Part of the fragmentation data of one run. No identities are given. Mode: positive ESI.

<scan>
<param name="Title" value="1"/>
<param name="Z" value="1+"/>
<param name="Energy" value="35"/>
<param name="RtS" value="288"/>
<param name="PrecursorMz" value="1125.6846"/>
<mass_to_charge>1067.583 1107.590 1066.776 1068.599 1039.583 996.525 1097.640 1065.702 1108.585 950.649</mass_to_charge>
<rel>100 27 22 11 8 7 3 3 3 3</rel>
</scan>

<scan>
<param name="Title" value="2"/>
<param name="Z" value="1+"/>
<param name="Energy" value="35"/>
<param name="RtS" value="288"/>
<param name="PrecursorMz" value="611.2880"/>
<mass_to_charge>449.202 398.186 448.189 397.198 450.216 578.126 399.293 195.107 366.195 437.212</mass_to_charge>
<rel>100 82 43 32 24 24 15 13 12 12</rel>
</scan>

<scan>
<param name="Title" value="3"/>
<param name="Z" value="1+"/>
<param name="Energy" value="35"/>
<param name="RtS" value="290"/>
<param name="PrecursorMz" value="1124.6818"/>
<mass_to_charge>1066.487 1065.503 1106.585 1105.687 1067.604 995.527 1038.531 994.655 1096.552 864.490</mass_to_charge>
<rel>100 34 26 8 8 7 7 4 3 3</rel>
</scan>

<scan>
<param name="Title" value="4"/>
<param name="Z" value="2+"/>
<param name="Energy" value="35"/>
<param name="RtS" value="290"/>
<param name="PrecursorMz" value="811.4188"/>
<mass_to_charge>736.699 680.300 737.395 666.236 1165.463 1222.481 788.360 722.697 1164.462 1066.357</mass_to_charge>
<rel>100 100 36 29 26 19 19 16 13 12</rel>
</scan>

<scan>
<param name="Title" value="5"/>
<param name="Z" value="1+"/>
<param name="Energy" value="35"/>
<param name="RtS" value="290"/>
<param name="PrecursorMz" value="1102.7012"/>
<mass_to_charge>666.246 665.175 1044.238 1084.615 486.207 648.264 647.208 485.393 893.387 892.217</mass_to_charge>
<rel>100 67 32 30 23 19 15 14 11 11</rel>
</scan>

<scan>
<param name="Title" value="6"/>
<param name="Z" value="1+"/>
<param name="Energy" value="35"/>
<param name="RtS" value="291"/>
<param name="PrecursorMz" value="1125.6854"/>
<mass_to_charge>1067.544 1107.586 1066.668 1068.560 996.477 1039.599 1106.799 1065.781 995.442 1108.588</mass_to_charge>
<rel>100 27 24 8 8 6 5 4 3 3</rel>
</scan>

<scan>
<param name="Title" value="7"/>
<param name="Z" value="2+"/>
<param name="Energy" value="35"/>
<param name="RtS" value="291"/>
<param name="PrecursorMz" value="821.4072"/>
<mass_to_charge>682.411 1226.531 803.973 1246.649 676.936 1169.412 1070.344 690.958 738.973 583.259</mass_to_charge>
<rel>100 88 84 75 57 52 49 43 41 40</rel>
</scan>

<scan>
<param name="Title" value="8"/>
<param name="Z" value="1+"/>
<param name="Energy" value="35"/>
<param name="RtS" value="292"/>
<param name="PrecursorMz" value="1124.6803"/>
<mass_to_charge>1066.603 1065.777 1106.629 1105.670 1067.513 995.569 1038.562 994.677 864.441 1096.582</mass_to_charge>
<rel>100 52 28 9 9 8 7 5 4 4</rel>
</scan>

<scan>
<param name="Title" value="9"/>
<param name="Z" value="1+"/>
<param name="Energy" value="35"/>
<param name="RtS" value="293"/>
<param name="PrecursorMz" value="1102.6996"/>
<mass_to_charge>666.279 665.185 1084.436 1044.249 486.180 648.224 485.216 647.150 893.229 608.091</mass_to_charge>
<rel>100 73 42 41 23 21 15 14 8 8</rel>
</scan>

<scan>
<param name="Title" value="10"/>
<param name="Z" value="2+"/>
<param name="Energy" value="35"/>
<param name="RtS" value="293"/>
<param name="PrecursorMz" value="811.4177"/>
<mass_to_charge>736.620 680.435 679.717 666.085 1164.497 737.525 1165.497 722.988 788.125 1222.461</mass_to_charge>
<rel>100 48 30 22 20 17 15 14 14 9</rel>
</scan>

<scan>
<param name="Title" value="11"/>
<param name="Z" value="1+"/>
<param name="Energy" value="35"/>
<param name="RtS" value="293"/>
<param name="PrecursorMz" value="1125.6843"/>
<mass_to_charge>1067.680 1067.077 1107.565 1039.595 1068.589 996.551 865.451 1097.603 950.625 995.515</mass_to_charge>
<rel>100 59 39 11 10 10 5 3 3 3</rel>
</scan>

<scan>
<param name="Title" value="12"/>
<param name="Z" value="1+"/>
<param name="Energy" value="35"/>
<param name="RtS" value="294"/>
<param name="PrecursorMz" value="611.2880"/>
<mass_to_charge>449.187 398.214 448.170 397.220 450.209 578.261 399.316 195.079 366.249 437.206</mass_to_charge>
<rel>100 76 43 35 23 23 16 13 11 11</rel>
</scan>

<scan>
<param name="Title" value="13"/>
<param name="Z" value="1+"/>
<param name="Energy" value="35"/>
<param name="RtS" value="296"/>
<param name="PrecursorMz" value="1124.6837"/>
<mass_to_charge>1066.522 1065.502 1106.596 995.509 1067.538 1105.666 1038.541 864.470 994.502 1096.562</mass_to_charge>
<rel>100 28 22 8 8 6 5 3 3 3</rel>
</scan>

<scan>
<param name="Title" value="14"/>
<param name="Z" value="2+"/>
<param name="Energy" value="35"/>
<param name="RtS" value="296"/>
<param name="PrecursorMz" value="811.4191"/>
<mass_to_charge>736.641 680.455 737.500 666.223 722.860 1165.477 788.409 679.789 1164.532 1222.430</mass_to_charge>
<rel>100 82 43 26 25 20 19 18 14 13</rel>
</scan>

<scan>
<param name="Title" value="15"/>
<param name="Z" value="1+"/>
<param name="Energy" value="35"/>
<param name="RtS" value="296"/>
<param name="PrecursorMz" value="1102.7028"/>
<mass_to_charge>666.223 665.141 1084.461 1044.346 648.391 486.325 647.447 485.344 608.314 339.219</mass_to_charge>
<rel>100 49 36 33 30 22 15 13 11 9</rel>
</scan>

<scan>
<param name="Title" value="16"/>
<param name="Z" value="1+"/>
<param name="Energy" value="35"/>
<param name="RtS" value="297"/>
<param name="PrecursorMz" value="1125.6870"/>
<mass_to_charge>1067.544 1107.541 1066.715 1068.570 996.447 1039.553 1097.596 950.547 995.590 864.450</mass_to_charge>
<rel>100 31 20 9 7 6 4 4 3 3</rel>
</scan>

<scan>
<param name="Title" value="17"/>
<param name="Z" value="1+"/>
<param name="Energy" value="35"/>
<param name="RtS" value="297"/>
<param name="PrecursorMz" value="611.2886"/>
<mass_to_charge>449.185 398.265 448.187 397.260 578.263 450.285 195.129 366.255 399.267 437.166</mass_to_charge>
<rel>100 81 45 36 24 18 15 11 10 10</rel>
</scan>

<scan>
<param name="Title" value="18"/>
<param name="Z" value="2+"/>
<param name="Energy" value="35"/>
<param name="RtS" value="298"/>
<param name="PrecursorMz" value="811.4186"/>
<mass_to_charge>736.558 680.056 666.129 1164.449 722.648 1165.468 737.395 1221.461 788.519 680.945</mass_to_charge>
<rel>100 69 21 20 17 13 13 10 10 10</rel>
</scan>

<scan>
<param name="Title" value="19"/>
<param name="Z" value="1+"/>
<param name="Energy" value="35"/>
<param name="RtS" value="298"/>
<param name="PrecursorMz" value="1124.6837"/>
<mass_to_charge>1066.573 1106.452 1065.743 1067.634 995.539 1038.570 864.403 1096.614 1107.695 949.612</mass_to_charge>
<rel>100 32 25 10 7 6 4 4 3 2</rel>
</scan>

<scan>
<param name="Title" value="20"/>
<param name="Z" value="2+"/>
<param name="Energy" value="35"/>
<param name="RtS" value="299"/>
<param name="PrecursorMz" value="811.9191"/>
<mass_to_charge>736.779 680.556 737.479 666.208 1165.439 722.945 788.518 1222.507 679.809 1164.394</mass_to_charge>
<rel>100 85 41 24 24 21 19 13 12 12</rel>
</scan>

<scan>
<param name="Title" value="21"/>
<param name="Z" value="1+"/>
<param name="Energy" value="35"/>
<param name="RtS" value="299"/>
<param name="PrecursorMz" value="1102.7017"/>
<mass_to_charge>666.291 665.203 1084.504 1044.453 648.264 485.286 486.092 647.142 892.248 339.143</mass_to_charge>
<rel>100 66 35 31 29 18 17 13 11 10</rel>
</scan>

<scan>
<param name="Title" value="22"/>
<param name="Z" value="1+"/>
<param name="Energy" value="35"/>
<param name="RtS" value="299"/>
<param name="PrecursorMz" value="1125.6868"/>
<mass_to_charge>1067.611 1066.710 1107.599 996.552 1065.953 1068.675 1106.550 1039.623 995.565 1097.717</mass_to_charge>
<rel>100 37 28 10 9 9 7 6 5 3</rel>
</scan>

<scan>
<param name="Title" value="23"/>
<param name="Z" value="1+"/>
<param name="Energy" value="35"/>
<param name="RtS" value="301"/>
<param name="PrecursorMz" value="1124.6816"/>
<mass_to_charge>1066.573 1065.686 1106.593 995.557 1067.666 1038.549 1105.676 864.440 994.652 1096.630</mass_to_charge>
<rel>100 31 30 8 7 6 5 4 4 3</rel>
</scan>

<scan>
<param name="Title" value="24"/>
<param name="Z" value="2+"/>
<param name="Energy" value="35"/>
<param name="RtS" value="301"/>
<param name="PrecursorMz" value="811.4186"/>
<mass_to_charge>736.519 680.009 666.046 737.402 722.648 1164.447 788.032 1165.448 680.879 1221.458</mass_to_charge>
<rel>100 68 23 20 18 18 16 14 11 10</rel>
</scan>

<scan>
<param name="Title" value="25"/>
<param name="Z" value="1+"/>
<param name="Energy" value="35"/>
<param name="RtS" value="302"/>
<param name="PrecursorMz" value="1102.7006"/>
<mass_to_charge>666.312 665.216 1084.389 1044.373 486.286 648.345 647.263 485.199 608.126 893.333</mass_to_charge>
<rel>100 50 40 30 22 19 16 12 11 10</rel>
</scan>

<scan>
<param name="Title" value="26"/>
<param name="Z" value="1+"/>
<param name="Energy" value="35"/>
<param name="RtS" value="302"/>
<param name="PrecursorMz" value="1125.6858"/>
<mass_to_charge>1067.539 1107.507 1066.830 996.627 1068.522 1039.559 865.596 995.756 1097.534 900.494</mass_to_charge>
<rel>100 31 27 8 7 5 5 4 3 3</rel>
</scan>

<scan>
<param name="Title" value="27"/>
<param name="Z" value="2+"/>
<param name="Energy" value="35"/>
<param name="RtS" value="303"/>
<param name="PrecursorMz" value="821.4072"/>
<mass_to_charge>1226.398 668.502 804.055 1169.372 798.763 682.520 1246.568 1227.428 962.522 1170.362</mass_to_charge>
<rel>100 62 61 55 54 53 42 38 37 36</rel>
</scan>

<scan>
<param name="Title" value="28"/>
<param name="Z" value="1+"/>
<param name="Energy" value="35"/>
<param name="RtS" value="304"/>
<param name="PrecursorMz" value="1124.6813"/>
<mass_to_charge>1066.527 1065.526 1106.567 1105.573 995.577 1067.560 1038.522 994.577 864.425 1096.506</mass_to_charge>
<rel>100 46 27 10 7 7 6 6 4 3</rel>
</scan>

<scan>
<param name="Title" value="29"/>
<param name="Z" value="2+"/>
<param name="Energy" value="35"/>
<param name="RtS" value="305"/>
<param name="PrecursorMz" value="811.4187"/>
<mass_to_charge>736.597 680.432 679.656 666.490 722.989 1164.501 1165.439 737.403 788.227 1221.611</mass_to_charge>
<rel>100 49 27 21 19 18 17 15 14 11</rel>
</scan>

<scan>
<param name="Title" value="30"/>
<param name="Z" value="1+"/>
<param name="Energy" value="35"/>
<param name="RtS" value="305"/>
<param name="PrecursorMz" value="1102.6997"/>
<mass_to_charge>666.253 665.256 1084.592 648.329 1044.092 647.300 485.343 486.124 607.168 608.368</mass_to_charge>
<rel>100 84 38 36 31 27 15 13 13 10</rel>
</scan>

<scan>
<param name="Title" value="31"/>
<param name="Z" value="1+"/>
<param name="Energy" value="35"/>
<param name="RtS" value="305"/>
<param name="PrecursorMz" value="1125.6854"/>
<mass_to_charge>1067.603 1107.494 1066.676 996.503 1068.659 1039.639 1097.593 1108.688 865.486 1063.635</mass_to_charge>
<rel>100 33 22 10 9 6 4 3 3 2</rel>
</scan>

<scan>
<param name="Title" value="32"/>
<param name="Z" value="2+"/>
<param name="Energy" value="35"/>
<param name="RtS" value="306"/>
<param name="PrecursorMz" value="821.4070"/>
<mass_to_charge>1226.422 682.505 804.115 668.292 1169.326 1170.328 1246.569 733.619 677.149 1227.585</mass_to_charge>
<rel>100 91 89 77 73 56 52 49 40 38</rel>
</scan>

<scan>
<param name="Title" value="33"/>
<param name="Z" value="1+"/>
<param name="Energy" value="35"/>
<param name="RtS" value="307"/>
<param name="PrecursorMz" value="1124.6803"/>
<mass_to_charge>1066.510 1065.544 1106.560 1105.576 995.584 994.578 1067.662 1038.522 864.530 1096.617</mass_to_charge>
<rel>100 69 25 14 7 7 7 6 4 3</rel>
</scan>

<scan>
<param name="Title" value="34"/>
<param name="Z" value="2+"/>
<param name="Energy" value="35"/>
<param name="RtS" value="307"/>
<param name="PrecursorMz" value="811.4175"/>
<mass_to_charge>736.972 680.033 736.255 666.092 1164.473 722.650 788.053 1165.447 680.934 1221.446</mass_to_charge>
<rel>100 94 63 33 28 27 22 21 19 16</rel>
</scan>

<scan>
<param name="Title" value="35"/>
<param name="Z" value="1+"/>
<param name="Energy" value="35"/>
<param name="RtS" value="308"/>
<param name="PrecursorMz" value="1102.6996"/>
<mass_to_charge>666.314 665.197 1084.539 1044.444 648.282 647.232 486.176 485.350 607.219 892.394</mass_to_charge>
<rel>100 64 41 30 28 19 19 10 8 8</rel>
</scan>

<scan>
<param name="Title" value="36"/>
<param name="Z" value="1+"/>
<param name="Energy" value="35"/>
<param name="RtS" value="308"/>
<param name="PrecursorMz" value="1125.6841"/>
<mass_to_charge>1067.574 1066.745 1107.574 1068.683 1039.636 996.509 1065.771 1106.710 1097.513 995.464</mass_to_charge>
<rel>100 32 29 9 7 7 5 5 4 3</rel>
</scan>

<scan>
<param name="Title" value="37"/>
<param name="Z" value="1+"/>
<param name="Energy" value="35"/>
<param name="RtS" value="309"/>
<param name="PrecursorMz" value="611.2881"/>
<mass_to_charge>449.190 398.203 448.231 397.216 578.227 450.208 195.045 437.147 366.188 399.209</mass_to_charge>
<rel>100 81 40 35 25 18 15 13 12 11</rel>
</scan>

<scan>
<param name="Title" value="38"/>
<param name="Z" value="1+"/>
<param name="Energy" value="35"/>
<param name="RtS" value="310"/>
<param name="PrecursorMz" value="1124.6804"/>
<mass_to_charge>1066.542 1065.562 1106.529 1105.528 995.475 1067.620 1038.578 994.522 1037.537 864.410</mass_to_charge>
<rel>100 58 27 14 7 7 6 5 3 3</rel>
</scan>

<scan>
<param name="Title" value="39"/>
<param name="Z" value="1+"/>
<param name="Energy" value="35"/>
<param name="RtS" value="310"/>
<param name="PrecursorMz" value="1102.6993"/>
<mass_to_charge>666.203 665.254 1044.427 1084.539 648.252 647.280 486.272 485.402 892.560 608.233</mass_to_charge>
<rel>100 86 38 37 28 23 18 18 15 14</rel>
</scan>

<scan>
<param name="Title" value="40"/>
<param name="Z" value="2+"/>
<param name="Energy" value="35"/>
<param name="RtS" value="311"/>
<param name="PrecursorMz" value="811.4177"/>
<mass_to_charge>680.030 736.224 736.833 1164.413 788.056 737.506 666.497 1165.435 680.980 665.767</mass_to_charge>
<rel>100 73 68 28 22 21 20 19 17 17</rel>
</scan>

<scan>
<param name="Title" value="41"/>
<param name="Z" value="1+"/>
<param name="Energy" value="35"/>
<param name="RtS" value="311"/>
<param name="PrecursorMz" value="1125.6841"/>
<mass_to_charge>1067.510 1066.492 1107.561 1106.742 1068.642 996.497 1039.680 1097.551 995.654 865.518</mass_to_charge>
<rel>100 33 23 9 9 8 6 4 3 3</rel>
</scan>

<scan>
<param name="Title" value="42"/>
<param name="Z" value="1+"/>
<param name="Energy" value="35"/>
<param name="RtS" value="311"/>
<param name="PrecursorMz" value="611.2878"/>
<mass_to_charge>449.164 398.214 448.157 397.199 578.245 450.251 195.095 366.189 399.314 437.161</mass_to_charge>
<rel>100 74 44 33 28 18 15 13 13 12</rel>
</scan>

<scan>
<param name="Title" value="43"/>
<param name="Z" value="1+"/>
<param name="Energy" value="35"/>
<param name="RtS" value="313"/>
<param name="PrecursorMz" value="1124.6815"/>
<mass_to_charge>1066.524 1106.576 1065.619 1067.643 995.480 1038.585 1105.801 1096.471 864.452 1107.624</mass_to_charge>
<rel>100 27 22 10 8 6 5 5 3 3</rel>
</scan>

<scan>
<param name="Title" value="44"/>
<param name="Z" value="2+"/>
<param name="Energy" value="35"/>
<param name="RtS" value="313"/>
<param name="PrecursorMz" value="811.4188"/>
<mass_to_charge>736.953 680.477 736.285 679.789 1164.487 722.621 1165.448 666.492 665.799 1065.332</mass_to_charge>
<rel>100 71 69 51 29 29 20 18 17 14</rel>
</scan>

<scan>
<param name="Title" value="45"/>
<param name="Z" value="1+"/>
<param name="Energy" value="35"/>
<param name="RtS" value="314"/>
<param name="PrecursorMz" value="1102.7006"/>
<mass_to_charge>666.256 665.230 1084.540 648.284 1044.489 486.265 647.120 485.262 607.271 971.592</mass_to_charge>
<rel>100 79 53 36 36 25 17 17 13 12</rel>
</scan>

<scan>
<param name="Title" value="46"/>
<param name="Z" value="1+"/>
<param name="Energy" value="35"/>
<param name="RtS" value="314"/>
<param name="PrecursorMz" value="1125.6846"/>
<mass_to_charge>1067.631 1066.810 1107.595 1039.548 996.555 1066.011 1068.541 1106.604 865.468 995.848</mass_to_charge>
<rel>100 34 31 9 8 8 7 4 4 4</rel>
</scan>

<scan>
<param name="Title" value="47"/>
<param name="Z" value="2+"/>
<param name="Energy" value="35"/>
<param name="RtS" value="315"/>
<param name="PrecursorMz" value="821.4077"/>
<mass_to_charge>803.914 682.247 1226.508 668.216 677.146 738.890 1169.458 1133.537 1227.459 1246.529</mass_to_charge>
<rel>100 84 74 62 58 55 49 48 46 42</rel>
</scan>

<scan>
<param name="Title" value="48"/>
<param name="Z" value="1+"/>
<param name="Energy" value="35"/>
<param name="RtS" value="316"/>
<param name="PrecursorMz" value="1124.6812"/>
<mass_to_charge>1066.551 1065.545 1106.604 1105.552 1067.517 995.537 1038.584 994.534 1096.568 1037.777</mass_to_charge>
<rel>100 47 26 10 10 9 5 5 3 3</rel>
</scan>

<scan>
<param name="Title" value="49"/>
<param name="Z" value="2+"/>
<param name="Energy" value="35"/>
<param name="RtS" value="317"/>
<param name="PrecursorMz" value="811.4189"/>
<mass_to_charge>736.590 680.138 666.218 737.427 788.387 1165.450 722.735 681.017 1164.470 1222.414</mass_to_charge>
<rel>100 75 31 28 25 24 22 18 14 11</rel>
</scan>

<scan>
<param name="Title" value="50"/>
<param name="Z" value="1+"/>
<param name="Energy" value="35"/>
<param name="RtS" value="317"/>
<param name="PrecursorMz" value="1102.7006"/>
<mass_to_charge>666.335 665.318 1084.530 1044.326 648.349 486.301 485.351 647.305 607.110 487.333</mass_to_charge>
<rel>100 52 41 29 23 20 16 13 12 7</rel>
</scan>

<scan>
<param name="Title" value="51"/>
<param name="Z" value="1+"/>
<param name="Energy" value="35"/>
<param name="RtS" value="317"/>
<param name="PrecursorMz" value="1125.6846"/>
<mass_to_charge>1067.529 1107.478 1066.375 1068.599 996.516 1039.486 865.520 950.468 864.610 1097.586</mass_to_charge>
<rel>100 27 13 10 8 5 3 3 3 2</rel>
</scan>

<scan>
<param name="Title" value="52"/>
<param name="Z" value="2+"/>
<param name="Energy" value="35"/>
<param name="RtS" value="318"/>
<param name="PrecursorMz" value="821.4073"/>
<mass_to_charge>804.071 1226.398 1246.525 668.222 733.624 682.141 1169.419 1170.518 677.009 478.342</mass_to_charge>
<rel>100 93 69 68 64 60 58 43 39 38</rel>
</scan>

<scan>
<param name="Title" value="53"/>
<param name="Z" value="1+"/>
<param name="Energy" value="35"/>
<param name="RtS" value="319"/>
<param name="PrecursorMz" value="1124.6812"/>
<mass_to_charge>1066.566 1065.668 1106.579 1105.668 995.501 1067.533 1038.546 994.481 864.490 1096.546</mass_to_charge>
<rel>100 40 25 9 9 8 6 4 3 3</rel>
</scan>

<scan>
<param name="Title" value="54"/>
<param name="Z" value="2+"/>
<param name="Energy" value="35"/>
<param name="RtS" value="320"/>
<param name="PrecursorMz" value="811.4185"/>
<mass_to_charge>736.545 680.457 679.763 1164.434 722.590 788.019 737.434 666.599 1165.473 665.759</mass_to_charge>
<rel>100 46 34 20 19 16 15 13 12 12</rel>
</scan>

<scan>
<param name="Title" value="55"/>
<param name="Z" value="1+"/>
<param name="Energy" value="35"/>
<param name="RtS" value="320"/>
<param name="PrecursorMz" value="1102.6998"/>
<mass_to_charge>666.214 665.284 1084.451 648.318 1044.458 486.117 647.255 485.212 893.331 608.324</mass_to_charge>
<rel>100 75 40 28 26 18 15 14 14 9</rel>
</scan>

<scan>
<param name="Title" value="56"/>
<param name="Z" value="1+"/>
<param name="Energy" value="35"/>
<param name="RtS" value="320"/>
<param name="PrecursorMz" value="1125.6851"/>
<mass_to_charge>1067.558 1066.688 1107.616 1106.761 1068.645 1039.491 996.526 995.768 1065.418 865.409</mass_to_charge>
<rel>100 47 27 11 7 7 6 5 3 3</rel>
</scan>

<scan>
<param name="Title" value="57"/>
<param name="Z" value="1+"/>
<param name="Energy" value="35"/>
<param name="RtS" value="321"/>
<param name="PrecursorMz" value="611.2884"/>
<mass_to_charge>449.190 398.207 448.180 397.247 578.205 450.285 195.095 366.180 399.190 437.121</mass_to_charge>
<rel>100 74 40 37 26 20 17 12 12 12</rel>
</scan>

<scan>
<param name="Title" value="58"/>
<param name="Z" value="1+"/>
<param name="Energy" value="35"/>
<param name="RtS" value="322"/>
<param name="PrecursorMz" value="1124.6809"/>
<mass_to_charge>1066.560 1065.744 1106.607 1067.602 995.524 1038.593 1105.752 994.579 1096.601 864.451</mass_to_charge>
<rel>100 29 28 10 8 6 5 4 3 3</rel>
</scan>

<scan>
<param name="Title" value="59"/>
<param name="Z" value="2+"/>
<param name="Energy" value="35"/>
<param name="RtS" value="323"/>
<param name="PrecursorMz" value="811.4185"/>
<mass_to_charge>736.569 680.339 679.654 666.073 1164.395 737.446 722.585 788.070 1165.394 793.443</mass_to_charge>
<rel>100 31 31 22 21 17 17 16 14 10</rel>
</scan>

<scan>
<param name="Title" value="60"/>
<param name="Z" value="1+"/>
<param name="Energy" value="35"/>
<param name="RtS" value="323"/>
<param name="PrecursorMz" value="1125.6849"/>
<mass_to_charge>1067.426 1107.573 1068.610 996.578 1039.645 865.432 1106.946 950.620 1097.492</mass_to_charge>
<rel>100 20 7 6 5 3 3 2 2</rel>
</scan>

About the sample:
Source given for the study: Spinacia oleracea
MS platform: LTQ-FT (Thermo Fisher Scientific)
Run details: cultivar: Nihon; tissue: leaf; treatment: no film; organism: Spinacia oleracea
